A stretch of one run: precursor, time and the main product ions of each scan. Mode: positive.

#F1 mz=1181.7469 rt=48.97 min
mz <- c(536.8483, 555.2072, 818.8248, 824.0238, 830.0090, 1050.1019, 1070.4741, 1110.0029, 1138.0455, 1164.1008)
intensity <- c(51, 56, 79, 41, 52, 72, 100, 35, 47, 67)

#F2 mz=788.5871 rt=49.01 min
mz <- c(184.1235, 184.9563, 601.8187, 602.7455, 603.7316, 604.5555, 730.7482, 770.9209)
intensity <- c(26, 3, 10, 14, 100, 3, 28, 6)

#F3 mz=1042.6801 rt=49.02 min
mz <- c(537.7015, 538.8201, 556.7683, 718.7946, 862.8027, 880.8856, 951.8098, 1024.4854, 1025.0891, 1025.8691)
intensity <- c(12, 9, 15, 6, 14, 10, 20, 16, 100, 6)

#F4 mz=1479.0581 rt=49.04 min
mz <- c(704.8972, 732.2662, 744.8475, 746.7933, 749.8038, 776.5607, 1140.5751, 1223.0677, 1237.4092, 1364.6647)
intensity <- c(100, 56, 60, 75, 53, 45, 62, 48, 53, 65)

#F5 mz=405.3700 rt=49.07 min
mz <- c(149.1462, 152.8806, 167.1904, 209.2665, 232.2780, 307.9286, 359.7331, 371.6724, 396.8095, 400.2500)
intensity <- c(28, 22, 100, 45, 23, 51, 58, 44, 42, 22)

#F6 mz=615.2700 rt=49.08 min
mz <- c(239.2726, 340.1475, 341.1337, 342.2633, 515.6180, 558.0808, 579.5988, 596.7964, 597.8169, 598.4359)
intensity <- c(15, 5, 2, 7, 6, 3, 3, 9, 31, 100)

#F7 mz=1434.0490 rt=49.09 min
mz <- c(704.0724, 704.7637, 705.6655, 718.8379, 730.7652, 744.8330, 887.8066, 913.9359, 1375.2920)
intensity <- c(3, 82, 2, 12, 100, 13, 4, 6, 6)

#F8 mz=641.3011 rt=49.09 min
mz <- c(207.1600, 232.9296, 362.1669, 473.2780, 484.2342, 529.2241, 529.3427, 540.2958, 585.4063, 612.1534)
intensity <- c(5, 5, 5, 13, 21, 15, 100, 8, 58, 5)

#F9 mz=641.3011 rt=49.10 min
mz <- c(529.5579, 542.6568, 583.6550, 584.5451, 585.5613, 595.6861, 596.5696, 622.6837, 623.6764, 624.6249)
intensity <- c(11, 9, 10, 9, 100, 12, 46, 20, 41, 11)

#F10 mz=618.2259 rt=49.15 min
mz <- c(505.6769, 529.6953, 544.7518, 557.7416, 558.7186, 561.8417, 581.8373, 599.7325, 600.7323, 601.6881)
intensity <- c(13, 18, 12, 12, 11, 22, 17, 100, 76, 13)

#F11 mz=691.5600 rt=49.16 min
mz <- c(184.1682, 185.1613, 186.1478, 672.8246, 673.8214)
intensity <- c(100, 29, 12, 7, 20)

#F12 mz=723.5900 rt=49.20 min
mz <- c(124.9997, 184.0731, 185.0767, 186.0775, 540.4763)
intensity <- c(3, 100, 24, 10, 6)

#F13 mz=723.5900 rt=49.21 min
mz <- c(184.1426, 185.1699, 186.1249, 664.6217, 704.7681, 705.7318, 706.6967)
intensity <- c(100, 22, 5, 11, 7, 8, 3)

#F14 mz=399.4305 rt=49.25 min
mz <- c(110.1331, 111.0696, 127.1057, 128.0271, 129.1092, 199.1523, 231.2357, 299.3241, 343.3402, 355.4142)
intensity <- c(6, 4, 5, 4, 5, 9, 10, 100, 9, 41)

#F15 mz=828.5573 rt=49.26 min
mz <- c(184.2053, 643.9191, 686.6632, 687.9475, 768.6936, 770.7888, 792.8929, 794.9480, 810.8888, 811.9810)
intensity <- c(17, 9, 8, 9, 23, 10, 9, 17, 100, 8)

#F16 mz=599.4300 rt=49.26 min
mz <- c(267.2683, 268.2717, 296.3310, 398.3675, 482.4571, 487.2932, 543.3571, 580.5652, 581.5721, 599.4274)
intensity <- c(100, 26, 8, 7, 8, 9, 24, 16, 11, 31)

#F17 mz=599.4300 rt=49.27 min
mz <- c(482.7471, 483.6585, 496.7293, 538.7026, 541.5833, 542.5992, 543.5342, 564.8057, 580.7961, 581.7615)
intensity <- c(17, 8, 7, 5, 9, 21, 42, 5, 100, 78)

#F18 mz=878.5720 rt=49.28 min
mz <- c(601.9450, 679.7384, 797.9805, 816.0305, 819.7087, 820.7831, 845.0227, 846.8566, 860.8647, 861.8826)
intensity <- c(9, 9, 10, 10, 6, 7, 9, 7, 100, 15)

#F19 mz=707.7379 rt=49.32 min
mz <- c(184.0732, 185.0770, 186.0776, 187.0817, 354.3731, 355.3773)
intensity <- c(100, 11, 16, 4, 10, 9)

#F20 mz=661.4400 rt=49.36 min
mz <- c(399.1722, 493.2506, 549.3125, 605.3755, 661.4379)
intensity <- c(3, 9, 43, 98, 100)

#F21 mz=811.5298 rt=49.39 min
mz <- c(184.1885, 546.6509, 625.6852, 626.7152, 670.7537, 699.8541, 752.6423, 753.8000, 794.0365, 794.9077)
intensity <- c(7, 6, 13, 100, 23, 5, 5, 5, 15, 6)

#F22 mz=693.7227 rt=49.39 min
mz <- c(146.9815, 184.0731, 185.0765, 186.0778, 340.3569, 354.3725, 569.4517)
intensity <- c(10, 100, 17, 4, 13, 52, 2)

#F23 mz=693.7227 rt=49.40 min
mz <- c(184.1604, 185.1038, 355.1951, 569.6837, 570.6977, 581.6852, 635.8287, 637.6152, 675.0199, 675.8555)
intensity <- c(28, 7, 100, 32, 3, 3, 4, 8, 3, 11)

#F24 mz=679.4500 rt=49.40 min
mz <- c(184.0767, 185.0836, 185.9308, 567.5606, 605.6482, 619.7341, 623.5195, 661.6041, 662.6539)
intensity <- c(100, 19, 3, 3, 2, 2, 26, 43, 5)

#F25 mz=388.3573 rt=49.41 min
mz <- c(161.2093, 165.1854, 220.1994, 297.8608, 344.4234, 346.7281, 360.7000, 371.4303, 372.2917, 380.0155)
intensity <- c(3, 3, 3, 3, 2, 5, 6, 100, 2, 5)

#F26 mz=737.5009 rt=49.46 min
mz <- c(184.1048, 364.4337, 597.7419, 637.6530, 653.6805, 661.6511, 662.6793, 679.7058, 680.6832, 720.8285)
intensity <- c(91, 34, 39, 40, 45, 45, 100, 67, 31, 61)

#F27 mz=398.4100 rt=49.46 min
mz <- c(97.1012, 352.3936, 354.3724, 368.3885, 370.4043, 380.3886)
intensity <- c(3, 4, 7, 5, 100, 40)

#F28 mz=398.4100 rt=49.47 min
mz <- c(128.1396, 219.1761, 254.3089, 271.9218, 273.1389, 284.3257, 287.3094, 363.6818, 372.4601, 381.4487)
intensity <- c(6, 6, 11, 8, 8, 6, 5, 14, 6, 100)

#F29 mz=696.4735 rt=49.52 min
mz <- c(386.3384, 555.6968, 619.5541, 633.7835, 651.6439, 661.6642, 677.9248, 679.0084, 679.6754, 680.5385)
intensity <- c(2, 11, 3, 2, 9, 16, 2, 14, 100, 4)

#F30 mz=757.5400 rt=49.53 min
mz <- c(124.9994, 155.0103, 184.0731, 185.0768, 186.0775, 187.0827, 339.2885, 461.4149)
intensity <- c(3, 4, 100, 26, 18, 2, 6, 3)

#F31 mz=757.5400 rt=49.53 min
mz <- c(184.1991, 185.1626, 419.4874, 462.7331, 503.3466, 598.1165, 644.9362, 683.8439, 701.7889, 739.8405)
intensity <- c(45, 16, 12, 11, 9, 8, 17, 16, 9, 100)

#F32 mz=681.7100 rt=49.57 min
mz <- c(343.6875, 579.7260, 607.7180, 621.8105, 623.6382, 625.5639, 636.7362, 649.7621, 663.6286, 664.6592)
intensity <- c(19, 10, 13, 20, 14, 66, 25, 23, 100, 42)

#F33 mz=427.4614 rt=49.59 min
mz <- c(129.0784, 185.2366, 315.3354, 315.9805, 343.2998, 371.4504, 372.0967, 382.7066, 385.3561, 397.7020)
intensity <- c(7, 50, 100, 13, 7, 17, 6, 6, 5, 11)

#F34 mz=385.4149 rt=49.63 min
mz <- c(175.1688, 212.2372, 213.2400, 270.3161, 300.3244, 338.3416, 340.3538, 341.3627, 350.3386, 368.3569)
intensity <- c(6, 13, 29, 22, 10, 100, 8, 9, 9, 19)

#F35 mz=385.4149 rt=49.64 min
mz <- c(259.7226, 303.3189, 328.8745, 330.2092, 339.2449, 342.9382, 345.4129, 350.3381, 355.6948, 367.6972)
intensity <- c(20, 21, 39, 100, 27, 35, 34, 31, 19, 24)

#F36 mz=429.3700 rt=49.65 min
mz <- c(149.1954, 173.1632, 201.1831, 201.8260, 219.2029, 319.0770, 341.1417, 373.4529, 401.6915, 410.8182)
intensity <- c(2, 12, 100, 10, 6, 6, 9, 2, 3, 3)

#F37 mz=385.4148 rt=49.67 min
mz <- c(100.0759, 175.1634, 212.2373, 213.2403, 220.0291, 259.7854, 329.0072, 340.3554, 355.3701, 367.3372)
intensity <- c(19, 22, 84, 41, 24, 27, 19, 100, 37, 32)

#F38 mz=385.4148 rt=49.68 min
mz <- c(103.1164, 177.0644, 241.2862, 249.7712, 273.0744, 324.9618, 328.2478, 341.8599, 367.6500, 368.6897)
intensity <- c(6, 4, 13, 3, 4, 10, 4, 18, 100, 4)

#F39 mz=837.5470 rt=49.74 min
mz <- c(499.5024, 577.7551, 628.7012, 652.7711, 725.7715, 752.7836, 754.1404, 779.9585, 819.7061, 820.6547)
intensity <- c(33, 46, 20, 88, 25, 76, 33, 23, 100, 31)

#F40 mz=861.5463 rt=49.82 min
mz <- c(184.0733, 265.0072, 283.0190, 284.0225, 285.0234, 577.5118, 578.5269, 579.5253, 661.4442, 782.8145)
intensity <- c(57, 4, 100, 32, 21, 3, 6, 22, 7, 3)

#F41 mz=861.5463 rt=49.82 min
mz <- c(283.1081, 284.0720, 285.1130, 579.7512, 599.8932, 601.6792, 605.5085, 730.7152, 829.7715, 843.8217)
intensity <- c(26, 8, 5, 10, 4, 28, 4, 100, 9, 9)

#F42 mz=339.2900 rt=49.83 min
mz <- c(99.0883, 107.1377, 121.1501, 135.1383, 137.1669, 163.2028, 177.1399, 205.2485, 219.2208, 265.3235)
intensity <- c(6, 4, 10, 13, 4, 12, 5, 5, 3, 100)

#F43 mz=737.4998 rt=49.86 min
mz <- c(184.1742, 552.7201, 596.7607, 624.6348, 679.7408, 680.7395, 705.8411, 718.8567, 719.8811, 720.7400)
intensity <- c(31, 100, 27, 27, 41, 18, 15, 23, 70, 21)

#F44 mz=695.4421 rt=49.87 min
mz <- c(184.0732, 185.0768, 186.0774, 527.2546, 535.2966, 536.3034, 583.3175, 591.3593, 639.3787, 647.4216)
intensity <- c(100, 30, 17, 72, 14, 10, 56, 14, 17, 13)

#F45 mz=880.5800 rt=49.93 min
mz <- c(284.3051, 309.3494, 475.5727, 556.8340, 695.8613, 768.7281, 821.0015, 862.9117, 864.0154, 871.8782)
intensity <- c(19, 43, 17, 29, 12, 12, 14, 100, 13, 22)

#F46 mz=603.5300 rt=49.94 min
mz <- c(205.1335, 206.2224, 316.3019, 347.4012, 368.4548, 545.6934, 547.4158, 567.7960, 585.8069, 586.7122)
intensity <- c(16, 15, 17, 18, 23, 19, 54, 14, 100, 19)

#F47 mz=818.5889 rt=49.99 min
mz <- c(411.6873, 578.7246, 601.7369, 633.8550, 677.8115, 706.9410, 760.9736, 787.0353, 800.9209, 801.7979)
intensity <- c(15, 12, 25, 62, 14, 31, 30, 11, 100, 19)

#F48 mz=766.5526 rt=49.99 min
mz <- c(95.0858, 135.1166, 155.0105, 184.0734, 185.0768, 186.0773, 211.0366, 511.2557, 567.3256, 623.3855)
intensity <- c(5, 3, 18, 100, 15, 6, 9, 3, 10, 8)

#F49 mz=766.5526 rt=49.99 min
mz <- c(184.0821, 377.3743, 483.5224, 623.4630, 625.7441, 679.5497, 708.8187, 747.9645, 748.8528, 749.6624)
intensity <- c(36, 19, 7, 19, 40, 100, 8, 15, 33, 38)

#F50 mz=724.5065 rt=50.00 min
mz <- c(439.2038, 440.2071, 494.2533, 495.2660, 496.2693, 511.2612, 512.2640, 567.3237, 568.3267, 624.3900)
intensity <- c(23, 25, 13, 18, 26, 63, 100, 26, 55, 13)

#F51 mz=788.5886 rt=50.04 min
mz <- c(184.1468, 601.7887, 602.7805, 603.7075, 676.8467, 728.6526, 730.7380, 769.9397, 770.8285, 771.8380)
intensity <- c(28, 10, 12, 100, 4, 3, 38, 3, 10, 3)

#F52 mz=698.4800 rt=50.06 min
mz <- c(635.7630, 641.6425, 642.6555, 680.9580, 681.7160, 682.7473)
intensity <- c(2, 5, 11, 12, 100, 3)

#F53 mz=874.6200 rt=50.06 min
mz <- c(195.0748, 196.2009, 196.9182, 522.8195, 545.4549, 689.8965, 839.1285, 840.9688, 857.1165, 859.2072)
intensity <- c(49, 100, 5, 6, 6, 38, 6, 6, 30, 5)

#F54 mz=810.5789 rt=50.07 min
mz <- c(184.0763, 505.5565, 625.7051, 626.5763, 651.7042, 652.7343, 669.8143, 712.8879, 792.8042, 793.8159)
intensity <- c(18, 14, 100, 5, 11, 10, 32, 7, 19, 13)

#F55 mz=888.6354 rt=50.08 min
mz <- c(195.1457, 210.2372, 211.1625, 551.0047, 627.7628, 629.8604, 831.9653, 844.7694, 870.9634, 871.8669)
intensity <- c(39, 100, 37, 5, 8, 5, 5, 4, 7, 21)

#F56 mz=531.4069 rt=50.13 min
mz <- c(111.1328, 123.0326, 273.3031, 291.2866, 345.3368, 345.9944, 419.4435, 475.4619, 512.6243, 513.5974)
intensity <- c(8, 3, 51, 36, 100, 9, 13, 63, 11, 78)

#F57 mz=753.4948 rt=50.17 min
mz <- c(569.8157, 570.8650, 655.9862, 679.8657, 680.8278, 693.6901, 694.7256, 695.6986, 706.9113, 735.8694)
intensity <- c(9, 15, 3, 7, 9, 95, 100, 14, 6, 9)

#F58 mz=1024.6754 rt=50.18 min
mz <- c(281.3215, 520.6677, 538.7759, 682.8099, 844.9204, 862.8831, 911.0444, 912.0438, 1006.9613, 1007.8230)
intensity <- c(5, 39, 11, 9, 17, 18, 4, 4, 100, 4)

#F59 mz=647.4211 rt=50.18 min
mz <- c(479.2344, 535.2970, 591.3597, 647.4222)
intensity <- c(10, 68, 100, 69)

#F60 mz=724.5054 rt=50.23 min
mz <- c(439.2039, 495.2656, 511.2609, 551.3286, 567.3232, 607.3907, 623.3854, 633.4056, 661.4379, 679.4480)
intensity <- c(4, 14, 47, 16, 100, 5, 84, 5, 4, 25)

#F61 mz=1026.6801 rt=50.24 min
mz <- c(520.7333, 521.6888, 522.6682, 540.8114, 684.8003, 702.8597, 846.9539, 864.9115, 967.0852, 1008.9733)
intensity <- c(9, 19, 18, 5, 7, 5, 10, 12, 5, 100)

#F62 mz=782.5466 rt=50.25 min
mz <- c(184.1688, 185.0691, 641.8361, 647.6204, 670.9587, 695.6307, 723.7506, 763.9075, 764.8904, 765.7742)
intensity <- c(100, 17, 30, 26, 5, 42, 9, 8, 28, 6)

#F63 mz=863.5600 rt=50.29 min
mz <- c(520.7192, 521.6982, 577.8640, 581.5807, 603.7070, 731.9078, 732.8752, 831.9290, 845.8484, 846.9375)
intensity <- c(16, 21, 9, 10, 26, 15, 41, 11, 100, 11)

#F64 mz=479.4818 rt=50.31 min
mz <- c(109.1235, 111.1434, 123.1539, 125.1539, 137.1721, 151.1532, 193.2309, 423.3924, 424.3215, 479.4762)
intensity <- c(10, 9, 10, 10, 9, 19, 15, 57, 8, 100)

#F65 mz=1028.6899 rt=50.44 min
mz <- c(522.7445, 576.8495, 702.7902, 849.0157, 866.9095, 915.9987, 995.1644, 996.9083, 1011.0035, 1012.0968)
intensity <- c(25, 7, 7, 5, 8, 12, 5, 7, 100, 6)

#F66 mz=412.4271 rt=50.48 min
mz <- c(282.3159, 300.3259, 326.3764, 338.3435, 338.3745, 351.3631, 370.4048, 383.4072, 384.4116, 394.4043)
intensity <- c(14, 100, 3, 5, 5, 4, 6, 5, 4, 21)

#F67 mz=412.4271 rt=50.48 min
mz <- c(142.1854, 301.2415, 302.0323, 325.3700, 365.8669)
intensity <- c(17, 100, 17, 9, 26)

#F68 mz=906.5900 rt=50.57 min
mz <- c(309.3487, 355.2959, 429.2148, 601.7491, 846.9960, 848.9464, 871.9335, 874.7723, 888.9454, 889.8470)
intensity <- c(19, 21, 28, 61, 18, 20, 21, 20, 100, 30)

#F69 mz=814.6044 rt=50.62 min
mz <- c(184.0838, 227.2005, 476.4794, 627.8704, 628.7383, 629.7279, 673.8500, 702.8191, 756.8860, 796.8540)
intensity <- c(35, 5, 4, 9, 13, 100, 5, 5, 11, 21)

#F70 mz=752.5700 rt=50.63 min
mz <- c(146.9818, 184.0733, 547.4718, 569.4537, 693.4458)
intensity <- c(12, 100, 5, 18, 9)

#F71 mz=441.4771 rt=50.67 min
mz <- c(231.2381, 273.3094, 301.3675, 315.3616, 381.4340, 399.3519, 405.4653, 411.6887, 413.4937, 424.5198)
intensity <- c(100, 66, 4, 5, 12, 5, 4, 10, 8, 16)

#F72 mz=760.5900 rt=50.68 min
mz <- c(184.1613, 185.1311, 186.1273, 187.1573, 575.7020, 619.7421, 648.7306, 742.8438)
intensity <- c(100, 12, 10, 2, 10, 8, 10, 4)

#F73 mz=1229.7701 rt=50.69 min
mz <- c(540.7047, 730.6765, 789.9149, 865.0599, 1043.1251, 1072.2310, 1116.1458, 1166.6562, 1198.3234, 1212.1879)
intensity <- c(33, 35, 39, 57, 43, 47, 33, 34, 48, 100)

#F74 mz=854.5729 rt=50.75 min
mz <- c(184.1516, 575.7405, 585.8151, 588.6365, 695.6917, 794.8330, 796.9425, 820.9330, 836.8418, 837.8093)
intensity <- c(18, 37, 28, 13, 13, 22, 20, 34, 100, 20)

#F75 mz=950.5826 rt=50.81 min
mz <- c(603.8068, 750.7784, 756.7789, 764.7635, 765.7975, 837.8979, 892.8093, 918.9551, 932.0465, 932.9371)
intensity <- c(4, 4, 100, 6, 4, 5, 14, 4, 7, 14)

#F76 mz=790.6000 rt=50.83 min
mz <- c(184.1382, 577.8114, 603.7505, 604.7676, 605.7275, 731.7046, 732.7610, 771.9586, 772.8821, 773.9124)
intensity <- c(54, 2, 11, 18, 100, 3, 3, 4, 10, 3)

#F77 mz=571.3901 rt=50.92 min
mz <- c(424.4966, 459.2767, 513.7126, 514.6017, 515.5439, 535.9534, 552.7228, 553.7136, 554.6348, 563.2490)
intensity <- c(5, 4, 7, 8, 100, 6, 48, 83, 11, 4)

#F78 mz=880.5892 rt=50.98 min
mz <- c(287.1582, 426.5075, 499.7207, 603.8446, 620.7908, 746.0559, 803.8577, 804.8855, 820.8552, 862.9855)
intensity <- c(27, 21, 20, 18, 22, 26, 34, 19, 33, 100)

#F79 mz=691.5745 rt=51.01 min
mz <- c(184.1276, 549.7254, 550.7164, 635.5869, 673.8094)
intensity <- c(100, 2, 7, 3, 11)

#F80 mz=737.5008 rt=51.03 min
mz <- c(122.0339, 184.0733, 185.0779, 431.0432, 605.3787, 639.4425, 644.4505, 647.4219, 652.8266, 661.4330)
intensity <- c(5, 100, 8, 6, 22, 20, 5, 8, 5, 16)

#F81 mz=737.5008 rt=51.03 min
mz <- c(184.1152, 552.7488, 596.7307, 639.6610, 677.7122, 679.6372, 680.8130, 681.7454, 718.8909, 719.8036)
intensity <- c(34, 43, 9, 37, 9, 100, 16, 9, 16, 32)

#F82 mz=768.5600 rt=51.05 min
mz <- c(184.0896, 364.4043, 405.4055, 488.5282, 626.5716, 627.7065, 681.6548, 709.6512, 749.8650, 750.7477)
intensity <- c(96, 12, 68, 23, 23, 100, 23, 41, 13, 61)

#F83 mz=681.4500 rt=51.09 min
mz <- c(494.2531, 495.2567, 497.2716, 549.3122, 550.3162, 551.3186, 553.3361, 606.3780, 607.3806, 663.4440)
intensity <- c(9, 13, 5, 4, 27, 67, 6, 17, 100, 42)

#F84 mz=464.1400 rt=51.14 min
mz <- c(149.0450, 167.0544, 197.0483, 308.3308, 342.0170, 343.0147, 359.0284, 360.0285, 361.0261, 431.0868)
intensity <- c(23, 9, 5, 6, 9, 45, 19, 15, 100, 24)

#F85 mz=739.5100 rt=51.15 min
mz <- c(184.1943, 475.4664, 598.7913, 641.7135, 648.7201, 680.6609, 681.6525, 694.8167, 720.9939, 722.4208)
intensity <- c(5, 5, 37, 5, 12, 13, 14, 5, 5, 100)

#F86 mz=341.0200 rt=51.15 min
mz <- c(91.0575, 310.9689, 324.9866, 326.9648, 341.0178)
intensity <- c(1, 1, 21, 1, 100)

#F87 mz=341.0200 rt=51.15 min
mz <- c(305.3767, 323.3795, 325.1747, 326.0792)
intensity <- c(3, 8, 100, 4)

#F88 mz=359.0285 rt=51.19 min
mz <- c(155.1596, 191.0850, 237.2730, 284.1409, 296.3380, 301.1664, 303.3011, 324.3773, 341.3602, 342.3050)
intensity <- c(11, 22, 11, 9, 9, 22, 14, 12, 100, 16)

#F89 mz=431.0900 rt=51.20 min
mz <- c(149.0448, 151.0415, 167.0553, 201.1271, 342.0179, 343.0156, 359.0284, 360.0288, 361.0257, 431.0872)
intensity <- c(29, 10, 11, 8, 8, 39, 19, 17, 100, 8)

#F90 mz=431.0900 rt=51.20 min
mz <- c(341.2080, 342.2048, 343.1818, 361.1623)
intensity <- c(14, 17, 100, 4)

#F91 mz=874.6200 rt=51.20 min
mz <- c(195.1149, 196.2069, 605.8838, 679.7999, 680.7618, 689.9669, 757.7974, 840.0348, 856.9500, 857.8871)
intensity <- c(61, 95, 16, 31, 17, 100, 42, 9, 23, 8)

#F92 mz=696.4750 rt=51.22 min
mz <- c(475.5533, 476.4861, 638.8943, 639.6597, 640.6957, 648.7039, 651.7189, 677.8875, 678.8494, 679.7073)
intensity <- c(12, 21, 10, 18, 100, 10, 58, 11, 55, 34)

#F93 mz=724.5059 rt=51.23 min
mz <- c(184.0734, 493.2506, 495.2649, 549.3124, 551.3282, 605.3753, 607.3912, 623.3851, 661.4377, 679.4477)
intensity <- c(3, 4, 4, 39, 8, 100, 5, 3, 93, 9)

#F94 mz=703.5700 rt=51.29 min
mz <- c(184.1380, 685.8127)
intensity <- c(100, 15)

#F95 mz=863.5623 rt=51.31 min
mz <- c(478.3217, 521.7855, 603.7385, 678.7583, 689.4052, 690.4985, 718.7561, 731.9840, 732.9229, 845.8534)
intensity <- c(25, 22, 100, 26, 19, 23, 21, 27, 47, 66)

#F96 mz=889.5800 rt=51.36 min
mz <- c(211.1808, 287.2073, 581.4714, 603.7177, 628.7442, 629.8450, 757.9442, 758.8260, 759.6777, 871.6875)
intensity <- c(10, 12, 11, 36, 12, 100, 15, 48, 8, 34)

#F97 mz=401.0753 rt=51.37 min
mz <- c(191.2167, 268.7761, 282.1963, 299.3745, 329.8138, 359.3843, 366.4324, 370.7237, 383.4683, 384.4449)
intensity <- c(18, 6, 10, 9, 4, 6, 4, 9, 100, 7)

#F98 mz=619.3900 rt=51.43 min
mz <- c(451.2027, 507.2658, 563.3278, 619.3909)
intensity <- c(4, 100, 68, 17)

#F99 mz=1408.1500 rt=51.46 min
mz <- c(685.8104, 686.8030, 703.7889, 704.8046, 705.8147, 717.8986, 718.8621, 886.9233, 887.9185, 888.8865)
intensity <- c(2, 3, 87, 100, 31, 4, 4, 54, 80, 25)

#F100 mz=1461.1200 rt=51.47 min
mz <- c(703.7854, 704.7856, 705.7625, 756.7998, 757.7896, 758.7677, 771.8397, 939.8740, 940.8759, 941.8596)
intensity <- c(42, 44, 11, 56, 71, 19, 9, 65, 100, 34)

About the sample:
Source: Homo sapiens
Instrument: LTQ Orbitrap Velos
Preparation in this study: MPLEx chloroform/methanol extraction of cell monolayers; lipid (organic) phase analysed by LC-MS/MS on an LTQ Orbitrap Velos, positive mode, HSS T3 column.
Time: 24 h
Treatment: icMERS-CoV infection
Method: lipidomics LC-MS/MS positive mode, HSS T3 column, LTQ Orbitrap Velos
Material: primary human airway epithelial cells
Study: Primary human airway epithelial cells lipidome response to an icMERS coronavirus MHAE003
